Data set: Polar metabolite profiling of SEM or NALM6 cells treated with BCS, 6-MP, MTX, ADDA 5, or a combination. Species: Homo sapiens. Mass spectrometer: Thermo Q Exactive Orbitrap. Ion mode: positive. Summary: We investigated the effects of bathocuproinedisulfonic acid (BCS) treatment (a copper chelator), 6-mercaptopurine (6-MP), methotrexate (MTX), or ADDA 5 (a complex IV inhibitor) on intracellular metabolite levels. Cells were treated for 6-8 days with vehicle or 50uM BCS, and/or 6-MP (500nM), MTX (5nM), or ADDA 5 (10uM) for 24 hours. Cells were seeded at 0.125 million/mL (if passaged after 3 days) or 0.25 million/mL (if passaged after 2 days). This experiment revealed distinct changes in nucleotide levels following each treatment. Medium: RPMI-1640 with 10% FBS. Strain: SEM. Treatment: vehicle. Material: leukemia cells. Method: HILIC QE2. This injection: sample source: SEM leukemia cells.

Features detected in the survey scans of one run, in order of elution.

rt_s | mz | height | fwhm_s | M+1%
622 | 218.066 | 3.6e5 | 46 | -
622 | 335.097 | 3.5e5 | 37 | -
622 | 446.093 | 3.1e5 | 18 | -
622 | 274.055 | 3.1e5 | 20 | -
622 | 216.050 | 2.6e5 | 19 | -
622 | 110.024 | 2.6e5 | 16 | -
622 | 347.108 | 2.4e5 | 22 | -
622 | 215.055 | 2.4e5 | 19 | -
622 | 408.113 | 2.3e5 | 52 | -
622 | 214.035 | 2.3e5 | 10 | -
622 | 405.113 | 2.3e5 | 38 | -
622 | 272.076 | 2.2e5 | 29 | -
622 | 144.029 | 2.2e5 | 28 | -
622 | 449.104 | 2.0e5 | 32 | -
622 | 118.050 | 2.0e5 | 22 | -
622 | 224.055 | 1.9e5 | 34 | -
622 | 240.050 | 1.8e5 | 6 | -
622 | 307.065 | 1.8e5 | 28 | -
622 | 127.050 | 1.8e5 | 34 | -
622 | 436.108 | 1.7e5 | 35 | -
622 | 426.123 | 1.7e5 | 40 | -
622 | 410.129 | 1.6e5 | 41 | -
622 | 222.061 | 1.5e5 | 12 | -
622 | 261.060 | 1.4e5 | 28 | -
622 | 326.107 | 1.3e5 | 38 | -
622 | 644.102 | 1.3e5 | 10 | -
622 | 197.006 | 1.3e5 | 12 | -
622 | 194.118 | 1.3e5 | 495 | -
622 | 423.124 | 1.1e5 | 62 | -
622 | 375.102 | 1.0e5 | 22 | -
623 | 368.082 | 1.1e6 | 23 | 12
623 | 228.071 | 9.9e5 | 13 | -
623 | 365.068 | 9.7e5 | 16 | -
623 | 324.092 | 8.8e5 | 28 | -
623 | 351.103 | 7.3e5 | 28 | 16
623 | 131.034 | 6.7e5 | 23 | -
623 | 112.039 | 6.7e5 | 25 | -
623 | 157.013 | 6.6e5 | 13 | -
623 | 260.076 | 6.2e5 | 47 | -
623 | 132.029 | 6.1e5 | 15 | -
623 | 129.018 | 5.9e5 | 13 | -
623 | 215.066 | 5.3e5 | 18 | -
623 | 433.039 | 4.4e5 | 16 | -
623 | 175.024 | 4.3e5 | 15 | -
623 | 425.053 | 4.3e5 | 9 | -
623 | 235.056 | 3.7e5 | 19 | -
623 | 239.139 | 3.7e5 | 237 | -
623 | 358.097 | 3.6e5 | 28 | -
623 | 147.029 | 3.6e5 | 26 | -
623 | 348.069 | 3.5e5 | 23 | -
623 | 309.092 | 3.5e5 | 15 | -
623 | 211.045 | 2.8e5 | 12 | -
623 | 197.045 | 2.7e5 | 22 | -
623 | 126.019 | 2.7e5 | 18 | -
623 | 209.077 | 2.6e5 | 31 | -
623 | 193.034 | 2.5e5 | 12 | -
623 | 345.042 | 2.5e5 | 23 | -
623 | 200.056 | 2.4e5 | 23 | -
623 | 187.071 | 2.3e5 | 29 | -
623 | 462.054 | 2.2e5 | 10 | -
623 | 188.055 | 2.2e5 | 34 | -
623 | 217.082 | 2.0e5 | 28 | -
623 | 325.076 | 1.9e5 | 13 | -
623 | 376.098 | 1.9e5 | 15 | -
623 | 124.039 | 1.8e5 | 26 | -
623 | 125.023 | 1.6e5 | 16 | -
623 | 430.108 | 1.6e5 | 15 | -
623 | 167.045 | 1.6e5 | 22 | -
623 | 469.129 | 1.5e5 | 13 | -
623 | 427.087 | 1.5e5 | 13 | -
623 | 415.028 | 1.5e5 | 10 | -
623 | 116.034 | 1.4e5 | 19 | -
623 | 114.055 | 1.0e5 | 59 | -
625 | 224.076 | 1.2e6 | 26 | -
625 | 146.045 | 9.4e5 | 19 | -
625 | 215.016 | 7.6e5 | 12 | -
625 | 235.092 | 5.9e5 | 16 | -
625 | 428.083 | 5.6e5 | 16 | -
625 | 248.076 | 5.5e5 | 35 | -
625 | 305.050 | 3.7e5 | 20 | -
625 | 410.073 | 3.2e5 | 16 | -
625 | 113.023 | 3.1e5 | 25 | -
625 | 155.045 | 3.1e5 | 23 | -
625 | 195.076 | 2.9e5 | 23 | -
625 | 451.049 | 2.9e5 | 15 | -
625 | 365.118 | 2.7e5 | 32 | -
625 | 141.041 | 2.5e5 | 12 | -
625 | 245.065 | 2.2e5 | 35 | -
625 | 170.045 | 2.1e5 | 37 | -
625 | 379.097 | 2.0e5 | 18 | -
625 | 268.045 | 1.9e5 | 10 | -
625 | 177.066 | 1.9e5 | 16 | -
625 | 323.060 | 1.8e5 | 21 | -
625 | 338.341 | 1.7e5 | 37 | -
625 | 392.118 | 1.7e5 | 22 | -
625 | 452.122 | 1.5e5 | 15 | -
625 | 281.098 | 1.5e5 | 12 | -
625 | 274.103 | 1.4e5 | 26 | -
625 | 267.061 | 1.1e5 | 9 | -
626 | 164.055 | 1.1e6 | 13 | -
626 | 306.082 | 5.5e5 | 56 | -
626 | 290.086 | 5.4e5 | 19 | -
626 | 344.058 | 5.1e5 | 32 | -
626 | 258.060 | 5.1e5 | 23 | -
626 | 354.102 | 4.8e5 | 38 | -
626 | 160.060 | 4.7e5 | 31 | -
626 | 351.043 | 4.1e5 | 13 | -
626 | 307.077 | 3.9e5 | 21 | -
626 | 415.119 | 3.3e5 | 19 | -
626 | 277.066 | 3.2e5 | 13 | -
626 | 186.062 | 3.1e5 | 12 | -
626 | 314.050 | 2.7e5 | 28 | -
626 | 449.090 | 2.7e5 | 19 | -
626 | 142.050 | 2.6e5 | 31 | -
626 | 335.108 | 2.6e5 | 25 | -
626 | 290.050 | 2.4e5 | 18 | -
626 | 378.102 | 2.3e5 | 46 | -
626 | 202.071 | 2.2e5 | 53 | -
626 | 406.038 | 2.1e5 | 24 | -
626 | 249.071 | 2.1e5 | 18 | -
626 | 491.089 | 2.0e5 | 26 | -
626 | 289.055 | 1.8e5 | 52 | -
626 | 377.118 | 1.6e5 | 35 | -
626 | 496.093 | 1.5e5 | 12 | -
626 | 663.453 | 1.5e5 | 117 | -
626 | 320.097 | 1.5e5 | 25 | -
626 | 270.060 | 1.3e5 | 31 | -
626 | 267.090 | 1.0e5 | 15 | -
626 | 343.076 | 9.5e4 | 49 | -
628 | 285.071 | 3.9e5 | 15 | -
628 | 154.050 | 3.1e5 | 16 | -
628 | 182.045 | 2.8e5 | 19 | -
628 | 232.042 | 2.6e5 | 22 | -
628 | 146.980 | 1.7e5 | 124 | -
628 | 373.087 | 1.4e5 | 13 | -
628 | 433.331 | 1.4e5 | 491 | -
628 | 305.069 | 1.3e5 | 16 | -
628 | 388.048 | 1.3e5 | 37 | -
628 | 198.185 | 1.2e5 | 202 | -
628 | 111.008 | 1.1e5 | 9 | -
629 | 206.066 | 8.7e5 | 15 | -
629 | 158.045 | 8.3e5 | 16 | -
629 | 363.054 | 6.6e5 | 23 | -
629 | 367.097 | 4.7e5 | 63 | -
629 | 248.124 | 4.2e5 | 28 | -
629 | 140.034 | 3.2e5 | 29 | -
629 | 394.108 | 2.4e5 | 10 | -
629 | 421.108 | 2.0e5 | 93 | -
629 | 354.039 | 1.3e5 | 31 | -
629 | 130.159 | 9.9e4 | 123 | -
631 | 226.056 | 1.2e6 | 10 | -
631 | 171.113 | 8.4e5 | 115 | -
631 | 221.077 | 7.8e5 | 43 | -
631 | 226.180 | 7.0e5 | 453 | 16
631 | 273.071 | 6.5e5 | 15 | -
631 | 141.018 | 4.6e5 | 21 | -
631 | 247.056 | 3.7e5 | 16 | -
631 | 171.040 | 1.9e5 | 37 | -
631 | 210.040 | 1.7e5 | 15 | -
631 | 284.097 | 1.7e5 | 22 | -
631 | 360.092 | 1.4e5 | 47 | -
632 | 186.040 | 5.7e5 | 12 | -
632 | 571.125 | 3.0e5 | 12 | -
632 | 246.985 | 3.0e5 | 10 | -
632 | 169.013 | 2.8e5 | 13 | -
632 | 262.103 | 2.7e5 | 24 | -
632 | 444.078 | 2.1e5 | 12 | -
632 | 364.087 | 1.9e5 | 31 | -
632 | 279.090 | 1.8e5 | 53 | -
632 | 232.140 | 1.3e5 | 18 | -
632 | 297.100 | 1.3e5 | 36 | -
632 | 426.068 | 1.3e5 | 10 | -
632 | 195.123 | 1.2e5 | 273 | -
632 | 760.582 | 1.1e5 | 7 | -
634 | 187.021 | 2.9e5 | 9 | -
634 | 439.020 | 2.8e5 | 13 | -
634 | 255.061 | 1.5e5 | 12 | -
634 | 441.035 | 1.5e5 | 9 | -
634 | 381.113 | 1.4e5 | 28 | -
634 | 218.077 | 1.3e5 | 12 | -
634 | 240.050 | 9.6e4 | 43 | -
635 | 288.071 | 6.3e5 | 15 | -
635 | 246.061 | 3.4e5 | 31 | -
635 | 392.082 | 1.6e5 | 16 | -
635 | 172.141 | 1.2e5 | 492 | -
635 | 355.097 | 1.2e5 | 15 | -
635 | 461.015 | 9.8e4 | 10 | -
637 | 337.087 | 1.2e6 | 21 | 12
637 | 359.069 | 4.4e5 | 18 | -
637 | 209.003 | 3.4e5 | 21 | -
637 | 228.050 | 1.9e5 | 71 | -
638 | 201.051 | 2.6e5 | 15 | -
638 | 245.113 | 2.5e5 | 13 | -
638 | 287.039 | 1.3e5 | 13 | -
638 | 252.993 | 1.2e5 | 13 | -
639 | 475.095 | 2.2e5 | 41 | -
639 | 234.077 | 1.6e5 | 34 | -
639 | 414.077 | 1.0e5 | 10 | -
639 | 165.051 | 9.6e4 | 10 | -
641 | 371.129 | 7.0e5 | 33 | 17
641 | 353.107 | 2.8e5 | 35 | -
641 | 332.108 | 2.3e5 | 19 | -
641 | 248.087 | 1.3e5 | 16 | -
641 | 391.086 | 1.1e5 | 25 | -
641 | 400.086 | 9.2e4 | 22 | -
642 | 347.058 | 4.5e5 | 19 | -
642 | 375.089 | 3.7e5 | 34 | -
642 | 433.095 | 1.5e5 | 34 | -
642 | 481.130 | 1.5e5 | 58 | -
642 | 147.092 | 1.2e5 | 127 | -
642 | 183.040 | 1.2e5 | 13 | -
644 | 335.073 | 5.4e5 | 13 | -
644 | 390.102 | 3.0e5 | 22 | -
644 | 431.079 | 1.5e5 | 27 | -
644 | 357.055 | 1.3e5 | 9 | -
644 | 476.100 | 1.0e5 | 18 | -
645 | 264.071 | 7.0e5 | 41 | -
645 | 184.066 | 3.8e5 | 18 | -
645 | 626.119 | 2.0e5 | 15 | -
645 | 290.145 | 1.7e5 | 12 | -
645 | 329.048 | 1.5e5 | 19 | -
645 | 146.165 | 1.3e5 | 31 | -
645 | 262.139 | 1.2e5 | 13 | -
645 | 330.081 | 9.1e4 | 13 | -
647 | 598.000 | 9.6e5 | 24 | 25
647 | 300.070 | 1.4e5 | 50 | -
648 | 339.103 | 8.6e5 | 25 | 11
648 | 164.103 | 2.3e5 | 15 | -
648 | 317.048 | 2.3e5 | 18 | -
648 | 322.095 | 1.8e5 | 7 | -
648 | 418.097 | 1.0e5 | 71 | -
648 | 467.115 | 1.0e5 | 19 | -
650 | 319.077 | 9.7e5 | 16 | 13
650 | 277.103 | 7.9e5 | 7 | -
650 | 295.077 | 5.5e5 | 13 | -
650 | 295.113 | 3.2e5 | 9 | -
650 | 223.075 | 3.1e5 | 13 | -
650 | 213.087 | 3.0e5 | 25 | -
650 | 394.097 | 1.9e5 | 18 | -
650 | 406.058 | 1.2e5 | 19 | -
650 | 198.040 | 1.1e5 | 18 | -
650 | 472.130 | 1.0e5 | 24 | -
650 | 201.087 | 1.0e5 | 12 | -
650 | 469.130 | 9.6e4 | 7 | -
650 | 215.103 | 9.4e4 | 13 | -
650 | 495.109 | 9.1e4 | 16 | -
651 | 230.027 | 9.8e5 | 40 | 8
651 | 342.043 | 3.3e5 | 37 | -
651 | 95.060 | 3.0e5 | 49 | -
651 | 203.053 | 2.6e5 | 9 | -
651 | 104.107 | 1.8e5 | 43 | -
651 | 385.026 | 1.6e5 | 12 | -
651 | 482.114 | 9.5e4 | 15 | -
653 | 360.054 | 3.4e5 | 30 | -
653 | 289.066 | 2.8e5 | 27 | -
653 | 602.956 | 1.6e5 | 25 | -
653 | 261.021 | 1.4e5 | 7 | -
653 | 325.064 | 1.1e5 | 12 | -
653 | 448.106 | 1.1e5 | 16 | -
653 | 391.035 | 1.0e5 | 7 | -
653 | 349.076 | 9.4e4 | 19 | -
654 | 329.061 | 7.0e5 | 22 | 15
654 | 346.076 | 2.1e5 | 52 | -
654 | 277.055 | 1.6e5 | 19 | -
654 | 150.998 | 1.5e5 | 13 | -
654 | 387.103 | 9.9e4 | 16 | -
654 | 517.129 | 9.1e4 | 27 | -
656 | 484.129 | 6.4e5 | 19 | 22
656 | 299.037 | 1.5e5 | 19 | -
656 | 270.102 | 1.2e5 | 210 | -
657 | 467.101 | 2.2e5 | 16 | -
657 | 161.056 | 1.6e5 | 30 | -
659 | 377.082 | 6.6e5 | 21 | 15
659 | 362.069 | 5.4e5 | 12 | -
659 | 102.091 | 9.9e4 | 30 | -
660 | 243.061 | 1.8e5 | 24 | -
660 | 273.037 | 1.7e5 | 16 | -
660 | 385.086 | 1.5e5 | 19 | -
660 | 281.038 | 1.1e5 | 13 | -
662 | 136.062 | 7.9e5 | 62 | -
662 | 318.081 | 5.5e5 | 21 | -
662 | 318.093 | 2.8e5 | 18 | -
662 | 385.038 | 2.4e5 | 15 | -
662 | 363.103 | 1.9e5 | 30 | -
663 | 389.080 | 4.9e5 | 18 | -
663 | 288.082 | 1.4e5 | 12 | -
665 | 236.076 | 7.7e5 | 22 | 10
665 | 320.061 | 6.5e5 | 78 | 14
665 | 331.077 | 4.8e5 | 27 | -
665 | 229.045 | 3.1e5 | 12 | -
665 | 292.066 | 2.7e5 | 44 | -
665 | 424.108 | 2.4e5 | 38 | -
665 | 376.098 | 1.9e5 | 19 | -
665 | 403.097 | 1.2e5 | 55 | -
665 | 256.045 | 1.1e5 | 18 | -
665 | 199.144 | 1.1e5 | 484 | -
665 | 344.097 | 1.0e5 | 12 | -
666 | 304.066 | 1.2e6 | 18 | 12
666 | 349.087 | 7.1e5 | 19 | 12
666 | 366.102 | 6.7e5 | 16 | -
666 | 274.055 | 3.8e5 | 25 | -
666 | 282.081 | 3.4e5 | 16 | -
666 | 627.948 | 3.2e5 | 22 | 27
666 | 448.120 | 2.4e5 | 22 | -
666 | 551.952 | 2.3e5 | 27 | -
666 | 409.108 | 1.3e5 | 55 | -
666 | 411.124 | 1.2e5 | 15 | -
666 | 81.998 | 1.2e5 | 6 | -
666 | 380.081 | 1.0e5 | 68 | -
666 | 241.045 | 9.8e4 | 12 | -
668 | 310.076 | 4.3e5 | 28 | -
668 | 275.039 | 3.3e5 | 15 | -
668 | 746.097 | 1.9e5 | 13 | -
668 | 479.114 | 1.7e5 | 18 | -
668 | 259.056 | 1.7e5 | 18 | -
668 | 753.969 | 1.7e5 | 16 | -
668 | 335.059 | 1.4e5 | 19 | -
668 | 253.045 | 1.1e5 | 10 | -
668 | 305.061 | 1.0e5 | 12 | -
668 | 410.122 | 1.0e5 | 13 | -
668 | 404.081 | 9.6e4 | 40 | -
669 | 759.974 | 3.5e5 | 22 | 32
669 | 589.009 | 3.4e5 | 16 | 26
669 | 222.061 | 2.7e5 | 24 | -
669 | 370.097 | 2.2e5 | 59 | -
669 | 252.071 | 2.1e5 | 24 | -
669 | 567.061 | 1.8e5 | 12 | -
669 | 81.998 | 1.7e5 | 9 | -
669 | 336.103 | 1.5e5 | 37 | -
669 | 302.049 | 1.4e5 | 59 | -
669 | 912.004 | 1.1e5 | 10 | -
669 | 97.027 | 9.9e4 | 16 | -
669 | 124.024 | 9.5e4 | 15 | -
671 | 584.088 | 1.2e6 | 15 | 19
671 | 308.097 | 6.7e5 | 31 | 13
671 | 422.035 | 5.7e5 | 15 | -
671 | 180.050 | 3.7e5 | 13 | -
671 | 461.103 | 2.0e5 | 15 | -
671 | 546.999 | 1.6e5 | 16 | -
671 | 305.049 | 1.3e5 | 18 | -
671 | 200.040 | 1.2e5 | 15 | -
671 | 178.159 | 1.0e5 | 113 | -
672 | 589.044 | 2.6e5 | 18 | -
672 | 97.028 | 2.2e5 | 15 | -
672 | 191.019 | 1.2e5 | 9 | -
672 | 431.093 | 1.0e5 | 31 | -
672 | 445.978 | 9.4e4 | 204 | -
674 | 333.093 | 1.2e6 | 15 | 13
674 | 291.129 | 5.7e5 | 13 | -
674 | 314.108 | 5.2e5 | 22 | -
674 | 348.092 | 2.0e5 | 28 | -
674 | 268.066 | 1.9e5 | 16 | -
674 | 476.101 | 1.7e5 | 19 | -
674 | 287.039 | 1.6e5 | 19 | -
674 | 426.991 | 1.6e5 | 22 | -
674 | 261.061 | 1.5e5 | 28 | -
674 | 323.080 | 1.3e5 | 43 | -
674 | 560.924 | 1.1e5 | 19 | -
675 | 277.066 | 4.0e5 | 30 | -
675 | 246.985 | 2.2e5 | 28 | -
675 | 407.129 | 1.2e5 | 22 | -
675 | 298.055 | 1.2e5 | 21 | -
675 | 416.081 | 1.0e5 | 68 | -
675 | 392.081 | 9.4e4 | 31 | -
676 | 348.070 | 1.2e6 | 27 | -
676 | 422.092 | 2.1e5 | 52 | -
676 | 318.045 | 1.9e5 | 15 | -
676 | 262.056 | 1.7e5 | 38 | -
676 | 376.086 | 1.6e5 | 52 | -
676 | 155.034 | 9.9e4 | 22 | -
676 | 198.040 | 9.8e4 | 18 | -
678 | 441.066 | 1.0e5 | 36 | -
679 | 387.064 | 2.8e5 | 70 | -
679 | 382.078 | 1.4e5 | 24 | -
679 | 364.065 | 1.1e5 | 10 | -
679 | 429.040 | 9.2e4 | 37 | -
681 | 251.087 | 5.4e5 | 21 | -
681 | 349.074 | 1.4e5 | 28 | -
681 | 184.082 | 1.4e5 | 16 | -
682 | 335.071 | 4.9e5 | 15 | -
682 | 159.040 | 4.6e5 | 12 | -
682 | 442.063 | 3.5e5 | 38 | -
682 | 280.066 | 3.5e5 | 24 | -
682 | 317.061 | 2.9e5 | 19 | -
682 | 164.055 | 1.8e5 | 16 | -
682 | 438.123 | 1.5e5 | 18 | -
682 | 303.047 | 1.3e5 | 13 | -
684 | 359.069 | 4.4e5 | 12 | -
684 | 88.039 | 2.7e5 | 13 | -
684 | 447.018 | 2.5e5 | 34 | -
684 | 155.082 | 1.8e5 | 41 | -
684 | 116.034 | 1.7e5 | 15 | -
684 | 342.081 | 1.2e5 | 27 | -
684 | 706.014 | 1.1e5 | 9 | -
684 | 362.082 | 9.3e4 | 21 | -
684 | 74.024 | 9.3e4 | 12 | -
685 | 316.066 | 2.7e5 | 45 | -
685 | 363.066 | 2.0e5 | 18 | -
685 | 744.082 | 9.8e4 | 12 | -
687 | 252.993 | 3.1e5 | 36 | -
